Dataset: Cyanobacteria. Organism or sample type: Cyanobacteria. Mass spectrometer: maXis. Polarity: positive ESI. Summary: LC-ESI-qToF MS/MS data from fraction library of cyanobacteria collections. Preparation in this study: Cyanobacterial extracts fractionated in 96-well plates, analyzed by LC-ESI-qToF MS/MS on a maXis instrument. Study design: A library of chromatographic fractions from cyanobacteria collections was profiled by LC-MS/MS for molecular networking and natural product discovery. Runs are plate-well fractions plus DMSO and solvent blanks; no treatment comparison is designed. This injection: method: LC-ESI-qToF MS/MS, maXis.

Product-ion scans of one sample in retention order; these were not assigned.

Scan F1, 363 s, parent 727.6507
[725.428, 88.6]
[718.813, 74.7]
[685.151, 72.2]
[670.909, 67.1]
[655.766, 59.5]
[646.379, 58.2]
[638.351, 70.9]
[636.859, 59.5]
[619.362, 63.3]
[602.978, 69.6]
[591.401, 75.9]
[568.181, 58.2]
[566.229, 59.5]
[550.783, 67.1]
[550.241, 62.0]
[517.395, 55.7]
[487.319, 56.9]
[471.221, 60.8]
[463.068, 63.3]
[440.236, 60.8]
[431.236, 67.1]
[431.043, 64.6]
[430.232, 58.2]
[411.256, 62.0]
[360.165, 62.0]
[349.239, 100.0]
[346.152, 56.9]
[343.227, 67.1]
[339.290, 60.8]
[337.106, 59.5]
[325.208, 63.3]
[288.926, 74.7]
[237.137, 55.7]
[144.096, 58.2]
[135.052, 70.9]
[107.087, 55.7]

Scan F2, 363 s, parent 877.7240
[875.479, 100.0]
[859.477, 26.0]
[841.466, 22.7]
[831.446, 51.3]
[813.433, 41.3]
[811.422, 23.4]
[785.413, 30.1]
[774.395, 33.5]
[773.425, 26.4]
[760.447, 22.7]
[747.398, 21.9]
[734.407, 34.6]
[721.370, 30.9]
[720.389, 28.6]
[719.387, 31.2]
[718.359, 21.9]
[706.352, 25.3]
[690.353, 23.8]
[689.369, 29.7]
[663.369, 24.9]
[647.337, 27.1]
[638.309, 27.5]
[637.316, 27.1]
[633.329, 29.0]
[608.316, 26.4]
[551.286, 30.9]
[535.281, 26.0]
[513.195, 27.5]
[465.206, 32.4]
[435.116, 21.6]
[373.106, 30.1]
[372.189, 21.6]
[349.196, 21.6]
[301.089, 26.0]
[291.224, 23.4]
[185.047, 25.3]

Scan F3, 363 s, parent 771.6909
[743.392, 47.5]
[729.377, 48.8]
[696.898, 61.3]
[689.361, 60.0]
[650.199, 52.5]
[640.218, 53.8]
[627.305, 48.8]
[611.273, 48.8]
[581.293, 48.8]
[580.291, 61.3]
[515.356, 58.7]
[511.704, 61.3]
[475.363, 50.0]
[445.222, 52.5]
[427.275, 51.3]
[419.195, 50.0]
[395.247, 52.5]
[387.125, 51.3]
[365.143, 55.0]
[363.925, 50.0]
[353.876, 53.8]
[343.234, 47.5]
[315.243, 57.5]
[313.271, 47.5]
[309.928, 55.0]
[304.891, 52.5]
[297.131, 61.3]
[274.148, 60.0]
[231.139, 91.3]
[215.143, 61.3]
[199.113, 78.7]
[175.057, 63.8]
[171.118, 55.0]
[158.962, 100.0]
[155.111, 50.0]
[131.084, 48.8]

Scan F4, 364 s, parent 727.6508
[724.509, 67.8]
[714.541, 64.4]
[683.267, 61.0]
[655.358, 45.8]
[641.432, 64.4]
[591.266, 71.1]
[573.324, 59.3]
[569.405, 62.7]
[565.388, 76.2]
[563.354, 71.1]
[551.260, 50.8]
[546.937, 88.1]
[537.315, 59.3]
[534.207, 72.8]
[514.340, 59.3]
[503.193, 71.1]
[499.313, 64.4]
[488.238, 64.4]
[456.094, 66.1]
[446.198, 96.6]
[429.152, 74.5]
[418.368, 67.8]
[388.222, 64.4]
[371.159, 74.5]
[359.222, 74.5]
[351.265, 71.1]
[307.108, 93.2]
[275.197, 62.7]
[255.161, 100.0]
[253.109, 72.8]
[241.143, 64.4]
[154.074, 66.1]
[147.037, 74.5]
[145.098, 71.1]
[116.040, 72.8]

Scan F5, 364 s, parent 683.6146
[654.926, 34.2]
[652.484, 30.4]
[626.244, 28.5]
[624.279, 34.2]
[607.349, 34.2]
[599.252, 45.6]
[598.237, 100.0]
[597.338, 26.6]
[580.191, 29.1]
[566.206, 33.5]
[565.311, 31.0]
[565.201, 29.1]
[561.212, 27.8]
[555.172, 32.3]
[553.251, 37.3]
[525.368, 25.3]
[520.212, 25.9]
[519.211, 26.6]
[503.300, 27.8]
[497.310, 25.3]
[465.305, 36.1]
[373.180, 25.9]
[359.207, 29.7]
[349.243, 25.3]
[348.169, 37.3]
[331.282, 28.5]
[331.234, 25.3]
[315.197, 32.3]
[311.113, 29.1]
[288.933, 25.3]
[282.991, 26.6]
[262.933, 32.9]
[238.299, 31.0]
[213.053, 27.8]
[173.041, 25.3]
[106.081, 29.1]

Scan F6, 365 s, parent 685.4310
[685.434, 12.4]
[683.519, 7.0]
[683.436, 100.0]
[683.246, 11.8]
[651.377, 6.8]
[615.654, 8.7]
[599.245, 11.9]
[598.240, 27.8]
[597.213, 8.4]
[587.393, 7.5]
[581.232, 7.0]
[565.401, 7.5]
[565.206, 15.7]
[563.199, 7.2]
[556.223, 7.0]
[548.069, 7.8]
[533.651, 7.5]
[515.158, 8.3]
[509.214, 6.8]
[505.405, 7.5]
[499.335, 8.1]
[412.278, 7.5]
[380.239, 7.5]
[371.169, 7.0]
[326.969, 8.7]
[321.656, 7.0]
[289.217, 8.4]
[275.194, 6.7]
[266.848, 8.4]
[250.148, 7.9]
[227.146, 7.5]
[227.101, 6.8]
[183.117, 7.8]
[180.095, 6.8]
[179.031, 7.0]
[155.069, 7.3]

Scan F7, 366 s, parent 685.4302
[685.439, 31.6]
[683.432, 100.0]
[683.289, 10.1]
[671.327, 7.7]
[654.275, 7.0]
[654.209, 6.5]
[612.236, 6.7]
[604.236, 7.0]
[599.413, 6.5]
[599.245, 19.3]
[598.242, 43.8]
[584.219, 7.7]
[566.212, 10.7]
[565.206, 46.0]
[564.200, 6.5]
[554.252, 8.2]
[553.240, 7.3]
[549.219, 10.4]
[547.702, 7.1]
[547.208, 6.5]
[525.357, 7.0]
[525.205, 8.3]
[516.177, 7.4]
[509.209, 9.8]
[489.123, 9.6]
[475.212, 7.1]
[451.711, 9.2]
[445.084, 8.2]
[393.111, 7.9]
[379.200, 7.3]
[339.184, 6.4]
[307.223, 7.1]
[301.178, 7.6]
[267.183, 6.5]
[221.153, 8.5]
[133.099, 7.0]

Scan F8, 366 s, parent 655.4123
[653.263, 67.8]
[639.427, 13.4]
[636.256, 12.7]
[635.249, 20.1]
[610.279, 13.9]
[595.245, 12.2]
[590.219, 32.8]
[589.202, 13.2]
[584.263, 12.7]
[582.195, 20.8]
[581.342, 13.4]
[581.210, 19.4]
[570.240, 20.8]
[569.237, 81.4]
[568.232, 100.0]
[562.224, 26.1]
[561.226, 26.1]
[553.208, 24.7]
[551.235, 14.8]
[545.224, 14.4]
[543.243, 18.4]
[537.248, 14.8]
[537.215, 17.2]
[523.230, 24.7]
[522.709, 13.4]
[519.206, 25.9]
[515.196, 16.3]
[510.228, 16.5]
[509.216, 48.6]
[508.223, 22.5]
[473.713, 13.4]
[466.255, 12.4]
[463.094, 12.4]
[362.189, 16.8]
[195.036, 13.2]
[121.097, 12.7]

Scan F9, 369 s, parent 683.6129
[669.216, 42.6]
[663.463, 46.5]
[655.961, 42.6]
[641.110, 40.6]
[612.800, 58.5]
[610.984, 40.6]
[599.316, 44.6]
[599.250, 72.3]
[598.235, 90.1]
[597.322, 100.0]
[595.867, 48.5]
[582.422, 47.5]
[565.354, 46.5]
[565.231, 49.5]
[559.198, 40.6]
[553.238, 64.4]
[499.207, 45.6]
[472.263, 40.6]
[463.261, 48.5]
[373.186, 51.5]
[372.166, 40.6]
[359.304, 41.6]
[343.806, 61.4]
[341.302, 47.5]
[334.154, 55.5]
[315.191, 48.5]
[291.231, 40.6]
[285.188, 42.6]
[249.149, 43.6]
[247.203, 40.6]
[222.136, 42.6]
[200.103, 57.4]
[155.089, 57.4]
[136.088, 57.4]
[123.115, 48.5]
[123.082, 43.6]

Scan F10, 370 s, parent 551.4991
[547.748, 66.7]
[533.385, 79.7]
[526.999, 75.9]
[514.779, 96.3]
[509.026, 70.4]
[503.283, 81.5]
[502.267, 55.6]
[496.171, 70.4]
[444.220, 94.5]
[435.121, 77.8]
[424.684, 77.8]
[399.659, 81.5]
[397.768, 96.3]
[373.215, 79.7]
[352.157, 72.2]
[337.234, 75.9]
[331.175, 75.9]
[301.147, 77.8]
[287.157, 100.0]
[286.026, 64.8]
[164.926, 92.6]
[155.069, 85.2]
[133.089, 83.4]

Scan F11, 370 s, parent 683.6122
[681.346, 42.3]
[680.494, 41.3]
[647.322, 41.3]
[646.270, 50.9]
[599.253, 54.8]
[598.272, 53.8]
[598.240, 100.0]
[583.223, 80.8]
[581.290, 58.6]
[578.014, 44.2]
[566.292, 54.8]
[565.197, 50.9]
[547.227, 43.3]
[541.253, 46.1]
[509.206, 65.4]
[443.122, 48.1]
[424.279, 45.2]
[397.391, 41.3]
[383.295, 46.1]
[367.254, 45.2]
[361.103, 42.3]
[357.144, 46.1]
[335.257, 44.2]
[333.169, 43.3]
[320.134, 53.8]
[315.103, 43.3]
[259.207, 42.3]
[226.948, 63.4]
[201.087, 40.4]
[186.082, 42.3]
[163.053, 42.3]
[161.121, 55.8]
[159.081, 41.3]
[137.095, 55.8]
[121.104, 48.1]
[109.030, 55.8]

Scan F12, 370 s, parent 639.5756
[637.926, 72.7]
[637.037, 69.7]
[621.270, 75.7]
[607.341, 71.2]
[583.244, 63.6]
[553.341, 66.7]
[553.286, 66.7]
[517.224, 65.1]
[469.211, 71.2]
[467.313, 60.6]
[464.234, 71.2]
[463.219, 63.6]
[459.309, 66.7]
[452.101, 63.6]
[439.161, 66.7]
[423.201, 72.7]
[421.202, 59.1]
[413.128, 62.1]
[361.253, 59.1]
[351.183, 59.1]
[347.172, 62.1]
[323.235, 80.3]
[315.177, 59.1]
[313.272, 66.7]
[301.140, 74.2]
[288.927, 62.1]
[271.146, 68.2]
[263.101, 74.2]
[231.170, 71.2]
[201.112, 59.1]
[186.082, 72.7]
[184.106, 77.3]
[173.107, 80.3]
[169.104, 78.8]
[111.040, 74.2]
[101.986, 100.0]
